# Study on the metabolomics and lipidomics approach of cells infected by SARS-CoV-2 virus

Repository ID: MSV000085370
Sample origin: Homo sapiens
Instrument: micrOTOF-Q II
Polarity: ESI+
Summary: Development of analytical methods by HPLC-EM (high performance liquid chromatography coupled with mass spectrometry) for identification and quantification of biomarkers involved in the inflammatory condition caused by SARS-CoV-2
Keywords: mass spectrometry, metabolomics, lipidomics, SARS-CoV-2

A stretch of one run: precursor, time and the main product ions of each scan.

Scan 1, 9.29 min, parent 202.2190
strong (>30%): 100.107 142.154
medium (5-30%): 101.114 129.132 143.154 143.959 144.132 147.109 147.170
weak (<5%): 100.977

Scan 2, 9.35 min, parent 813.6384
strong (>30%): 758.559 813.628
medium (5-30%): 105.085 124.993 260.958 368.192 430.828 437.299 454.326 482.323 487.024 503.344 504.297 521.237 522.347 551.637 577.161 604.740 622.156 674.504 675.516 755.433 759.574 786.735 797.364 804.542
weak (<5%): 521.393 743.553

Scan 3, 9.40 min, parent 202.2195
strong (>30%): 100.110 142.153
medium (5-30%): 83.098 101.122 128.139 143.162

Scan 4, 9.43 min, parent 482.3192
strong (>30%): 482.321
medium (5-30%): 104.107 124.996 464.306
weak (<5%): 98.986 104.016 105.112 137.131 156.999 167.106 167.814 258.106 283.173 291.791 324.129 327.198 339.296 340.295 389.325 406.391 421.245 423.234 430.283 462.187 465.438 466.342 467.293 479.973

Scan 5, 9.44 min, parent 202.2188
strong (>30%): 100.111 142.161
medium (5-30%): 141.702 143.166
weak (<5%): 141.602 143.405

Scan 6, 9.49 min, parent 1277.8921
strong (>30%): 520.337 521.338 758.562 759.567 1277.893
medium (5-30%): 104.105 184.072 502.331 760.573 761.582
weak (<5%): 503.329 522.339

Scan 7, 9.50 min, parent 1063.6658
strong (>30%): 104.104 520.334 521.343 544.325 545.331 1063.659
medium (5-30%): 105.119 184.080 337.280 483.262 502.321 503.318 522.354 527.334 542.330 543.319 546.333 621.476 804.558 805.556 963.231
weak (<5%): 138.062 146.978 184.152 485.229 521.905 536.375 703.599

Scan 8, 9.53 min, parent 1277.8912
strong (>30%): 520.336 758.563 1277.897
medium (5-30%): 104.106 184.070 521.337 759.573 760.574 761.592
weak (<5%): 105.106 502.318 522.343 534.343 782.554

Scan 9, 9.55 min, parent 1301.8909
strong (>30%): 520.338 782.560
medium (5-30%): 104.105 502.322 521.343 522.353 542.331 544.338 758.564 780.531 783.565 784.573 785.606 786.596 787.588 1301.897
weak (<5%): 124.992 184.073 521.531 534.348 535.342 543.329 545.342 703.567 759.569 760.598

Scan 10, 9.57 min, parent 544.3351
strong (>30%): 104.106 544.337
medium (5-30%): 124.997 483.252 526.331 542.318
weak (<5%): 98.979 105.115 106.118 120.078 129.069 184.066 277.235 288.911 304.854 319.188 338.077 361.283 405.286 416.207 484.233 485.253 498.384 505.337 511.350 527.323 541.247 541.432

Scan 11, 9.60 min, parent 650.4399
strong (>30%): 650.432
medium (5-30%): 104.113 124.998 184.079 648.414
weak (<5%): 105.069 345.995 370.180 412.196 483.225 484.261 496.319 502.310 508.363 511.340 519.380 521.449 542.321 543.342 611.424 617.103 618.386 623.680 633.619 635.621 636.331 646.895 647.513

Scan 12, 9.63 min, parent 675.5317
strong (>30%): 98.978 104.102 124.996
medium (5-30%): 86.091 184.067 344.019 451.037 483.487 492.287 492.463 506.182 509.240 535.441 536.434 542.340 553.285 577.071 601.407 615.299 635.426 658.428 664.590 673.928
weak (<5%): 588.986 672.868

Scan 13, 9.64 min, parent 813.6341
strong (>30%): 84.970 104.106 125.001 126.016 184.085 306.011 313.260 337.267 421.344 497.321 502.336 513.255 518.323 520.325 543.303 543.941 555.787 559.367 658.810 758.579 759.552 760.551 782.781 796.526 796.661 799.255 810.449 811.353

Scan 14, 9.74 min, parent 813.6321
strong (>30%): 104.105 758.554 813.631
medium (5-30%): 124.995 176.195 184.073 303.951 331.954 369.317 399.255 400.491 460.213 479.383 518.304 524.167 577.077 629.580 631.929 677.055 758.806 768.702 780.794 782.285 782.659 797.520 797.687 809.483
weak (<5%): 754.085

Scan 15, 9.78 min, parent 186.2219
strong (>30%): 130.158
medium (5-30%): 130.058 130.829 130.926 131.016
weak (<5%): 133.112

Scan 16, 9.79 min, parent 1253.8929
strong (>30%): 496.336 758.566 1253.898
medium (5-30%): 104.103 184.076 478.324 497.340 759.565 760.578 761.586
weak (<5%): 479.333 498.348 510.359

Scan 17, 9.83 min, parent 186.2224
strong (>30%): 130.156
medium (5-30%): 128.161 131.155 145.862

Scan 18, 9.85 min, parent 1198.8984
strong (>30%): 184.074 496.336 1198.900
medium (5-30%): 104.104 478.327 497.339 703.564 704.564
weak (<5%): 125.001 498.340 518.325 685.552 705.550 706.528 707.510 758.544 759.586 780.547 782.578 811.960

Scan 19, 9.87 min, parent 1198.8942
strong (>30%): 104.103 496.340 1198.908
medium (5-30%): 184.071 478.330 497.351 498.336 510.352 703.568 704.551 706.551 758.565 782.553
weak (<5%): 548.659 674.429 685.573 686.596 705.578 707.559 726.583 745.456 759.558 761.575 775.521 806.575 830.550 1169.727 1196.857

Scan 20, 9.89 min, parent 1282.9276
strong (>30%): 496.336 497.339 786.601
medium (5-30%): 104.104 184.071 478.338 498.337 522.345 783.572 784.579 785.574 787.599 788.598 1279.901 1280.928 1282.937
weak (<5%): 479.324 510.356 758.560 759.574 760.574 782.565 789.607 1278.917

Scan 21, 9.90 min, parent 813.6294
strong (>30%): 758.562 813.621
medium (5-30%): 104.103 124.996 184.072 185.103 186.167 263.006 290.900 305.183 333.949 342.326 399.266 518.320 519.322 523.362 525.392 648.454 712.411 725.521 759.518 760.552 765.476 780.520 783.573 796.682 797.488 804.143

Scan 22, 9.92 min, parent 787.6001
strong (>30%): 787.600
medium (5-30%): 184.079
weak (<5%): 104.102 124.995 185.072 314.285 496.359 670.242 684.332 730.141 756.544 760.569 772.540

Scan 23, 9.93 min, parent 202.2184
strong (>30%): 100.106 142.155
medium (5-30%): 128.137 129.145 142.086 143.163
weak (<5%): 141.119 146.889

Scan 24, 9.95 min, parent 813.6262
strong (>30%): 758.572 813.627
medium (5-30%): 98.977 104.124 124.997 127.001 184.064 186.078 226.254 337.282 397.294 442.844 468.520 499.031 519.355 522.355 523.365 658.622 759.581 795.370 796.528 797.550 798.598 810.452
weak (<5%): 103.994 502.767 560.094 811.591

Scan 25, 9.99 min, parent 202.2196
strong (>30%): 100.106 142.159
medium (5-30%): 101.113 128.141 130.168 143.159
weak (<5%): 142.919

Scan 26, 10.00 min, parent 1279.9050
strong (>30%): 496.338 522.353 758.565 1279.911
medium (5-30%): 104.102 184.071 497.343 523.356 759.568 760.571 761.579 782.563 783.564 784.575 786.599 1277.900
weak (<5%): 105.106 478.329 498.342 504.353 511.360 524.346 536.367 758.874 785.582 787.593

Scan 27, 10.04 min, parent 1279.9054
strong (>30%): 496.334 522.352 758.564 1279.916
medium (5-30%): 104.105 184.075 497.348 523.350 759.571 760.562 782.561 783.573 784.574 786.604 1277.886
weak (<5%): 478.330 498.357 504.344 523.539 524.368 536.335 761.584 780.561 781.548 785.580

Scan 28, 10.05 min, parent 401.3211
strong (>30%): 277.212 295.228 365.308
medium (5-30%): 98.981 100.066 101.095 105.068 114.058 115.076 121.092 130.078 131.055 150.094 200.975 259.023 259.186 262.250 276.994 293.176 296.235 303.028 303.229 305.742 337.263 348.166 348.302 366.292 385.306

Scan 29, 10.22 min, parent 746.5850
strong (>30%): 746.582
medium (5-30%): 125.000 184.069 385.276 603.526 604.527 609.509 744.559
weak (<5%): 98.976 104.110 300.775 306.279 361.269 367.284 386.270 400.344 439.336 583.960 603.014 603.210 605.566 607.543 642.445 649.438 701.513 711.564 712.488 743.584

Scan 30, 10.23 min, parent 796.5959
strong (>30%): 796.605
medium (5-30%): 104.109 107.083 124.999 184.084 286.100 360.280 737.470 738.434 739.450 781.532
weak (<5%): 265.254 389.318 436.181 502.383 505.337 562.389 650.437 651.576 655.357 655.582 656.555 673.454 783.561 785.984 786.577 787.829 788.594

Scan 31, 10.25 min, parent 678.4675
strong (>30%): 676.442 678.467
medium (5-30%): 124.997 675.440
weak (<5%): 98.981 126.028 184.060 311.945 394.849 395.191 396.211 399.113 492.352 496.462 528.343 536.420 536.570 573.334 597.888 635.878 645.299 646.426 658.879 659.483 661.504 663.962 675.062 676.098

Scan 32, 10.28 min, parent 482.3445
strong (>30%): 104.102 341.304
medium (5-30%): 98.981 124.997 342.305 462.318 464.309 480.346
weak (<5%): 93.071 105.103 106.062 175.142 278.219 301.274 307.276 310.307 330.182 339.243 344.234 355.270 383.343 385.296 401.319 404.238 421.264 431.349 461.273 480.579

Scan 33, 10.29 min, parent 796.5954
strong (>30%): 184.072 796.604
medium (5-30%): 124.994 251.987 307.010 382.178 452.269 484.270 514.770 524.288 736.692 738.418 739.488 786.580
weak (<5%): 63.006 104.102 472.304 537.499 655.556 657.588 705.149 727.641 735.872 754.498 762.579 783.573 784.221 792.063

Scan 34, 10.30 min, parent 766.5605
strong (>30%): 766.565
medium (5-30%): 125.003 168.065 308.282 339.282 526.322 625.522 626.533 627.529 628.517 758.560 763.603 764.609
weak (<5%): 184.099 360.256 361.285 480.341 529.388 577.516 624.502 629.571 644.236 690.463 712.523 727.565 747.533 756.540 763.352

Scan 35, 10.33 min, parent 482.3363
strong (>30%): 104.105 341.303
medium (5-30%): 98.985 310.306 342.308 343.302 421.281 480.328
weak (<5%): 105.065 114.041 124.010 124.997 148.967 293.286 317.181 319.271 326.144 330.236 342.055 347.262 422.268 429.328 430.322 464.316

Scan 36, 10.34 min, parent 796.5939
strong (>30%): 124.995 796.584
medium (5-30%): 98.993 184.085 402.024 419.315 508.366 556.535 655.457 656.567 699.583 733.261 746.526 779.772 780.565 781.521 785.584 787.600 788.609
weak (<5%): 104.106 413.922 657.597 668.354 698.553 737.456 738.423 758.690 784.444

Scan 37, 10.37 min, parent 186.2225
strong (>30%): 130.157
medium (5-30%): 112.108
weak (<5%): 131.158

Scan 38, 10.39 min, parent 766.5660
strong (>30%): 625.515 766.572
medium (5-30%): 124.992 184.075 626.514 627.553 758.546 763.569 764.588
weak (<5%): 121.099 282.276 293.170 330.381 367.433 480.353 494.289 526.418 557.391 619.482 623.480 624.508 628.532 706.957 722.485 723.537 726.587 748.459 759.545

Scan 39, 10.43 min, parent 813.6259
strong (>30%): 758.551 813.619
medium (5-30%): 104.101 105.106 125.004 184.080 282.275 630.587
weak (<5%): 81.982 104.013 290.238 460.281 490.430 491.242 527.036 754.193 755.485 757.368 757.551 759.536 760.802 768.613 780.523 794.310 808.635 810.279 810.461 811.182

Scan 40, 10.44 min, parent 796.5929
strong (>30%): 104.101 125.000 184.065 266.257 282.262 449.290 502.355 519.449 576.485 626.526 715.391 737.309 737.476 737.861 738.146 738.464 754.819 766.965 782.524 786.607 787.583 792.184
medium (5-30%): 107.076 536.476 641.254 760.528 762.438 793.930

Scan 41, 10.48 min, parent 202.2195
strong (>30%): 100.108 142.159
medium (5-30%): 98.087 100.035 102.083 128.145 143.169
weak (<5%): 99.981 101.106 145.133

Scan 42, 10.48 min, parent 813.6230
strong (>30%): 758.570 813.622
medium (5-30%): 104.098 184.072 465.245 515.420 675.540 677.014 736.340 759.556 763.456 797.393
weak (<5%): 183.140 572.310 584.376 605.177 645.167 676.512 757.609 759.090 760.154 782.552 796.603 805.574 810.033 811.163 811.340 811.612

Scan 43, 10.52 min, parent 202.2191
strong (>30%): 100.108 142.159
medium (5-30%): 101.105 102.086 143.160
weak (<5%): 142.025 147.070

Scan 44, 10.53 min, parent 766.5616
strong (>30%): 625.519 766.562
medium (5-30%): 626.518 627.541 758.560 763.597 764.605
weak (<5%): 91.042 98.977 124.995 184.064 308.293 330.279 342.286 374.039 423.260 470.412 511.309 561.344 570.506 575.394 623.597 624.516 628.547 630.539 703.563 707.732 764.799

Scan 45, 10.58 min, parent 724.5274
strong (>30%): 361.272 364.262 724.523
medium (5-30%): 97.061 105.062 146.972 266.280 280.276 359.234 362.277 365.248 484.272 540.433 583.500 584.489 585.511 586.532 587.538 648.038 664.464 666.489 721.573 722.485
weak (<5%): 111.113 119.094 441.246 665.470 715.915

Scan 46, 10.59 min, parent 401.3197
strong (>30%): 277.217 295.232 366.308
medium (5-30%): 91.052 98.089 107.084 108.049 113.088 121.099 130.075 151.113 174.129 267.989 275.188 309.992 325.857 363.332 365.320
weak (<5%): 68.094

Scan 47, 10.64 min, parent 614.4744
strong (>30%): 415.249 614.473
medium (5-30%): 133.087 327.221 371.213 416.252 597.487 611.339
weak (<5%): 95.075 265.172 299.241 309.700 357.079 358.088 378.161 415.048 420.976 430.203 510.957 513.686 520.489 550.438 556.285 595.227 596.310 598.441

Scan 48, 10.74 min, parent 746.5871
strong (>30%): 385.274 603.530 746.586
medium (5-30%): 95.080 361.275 364.260 386.273 604.541 605.557 607.500 608.502 609.521 744.570
weak (<5%): 93.061 107.077 125.000 135.111 184.088 185.121 278.180 365.258 395.324 442.270 482.338 498.566 503.297 561.348 743.556

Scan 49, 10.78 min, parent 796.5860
strong (>30%): 124.996 787.584
medium (5-30%): 86.088 98.985 104.108 120.962 184.081 288.936 344.173 346.098 359.298 467.288 484.445 550.168 630.482 656.561 686.522 737.464 738.465 738.646 739.490 741.481 749.521 757.454 763.469 780.534 786.603 788.603

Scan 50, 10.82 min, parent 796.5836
strong (>30%): 796.592
medium (5-30%): 104.106 184.071 737.445 738.459
weak (<5%): 98.977 125.007 264.285 288.979 298.234 327.188 352.368 519.388 583.451 586.198 626.512 655.598 656.587 657.659 739.464 742.534 749.865 780.540 781.642 782.588 786.614 792.162 793.994

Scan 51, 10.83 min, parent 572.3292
strong (>30%): 125.001 371.223 572.336
medium (5-30%): 98.981 104.100 105.065 117.067 184.073 283.185 286.101 300.168 309.300 327.214 360.189 372.231 372.319 372.451 373.327 375.229 391.363 435.345 468.213 518.411 553.422 557.357 570.443
weak (<5%): 328.215 561.901
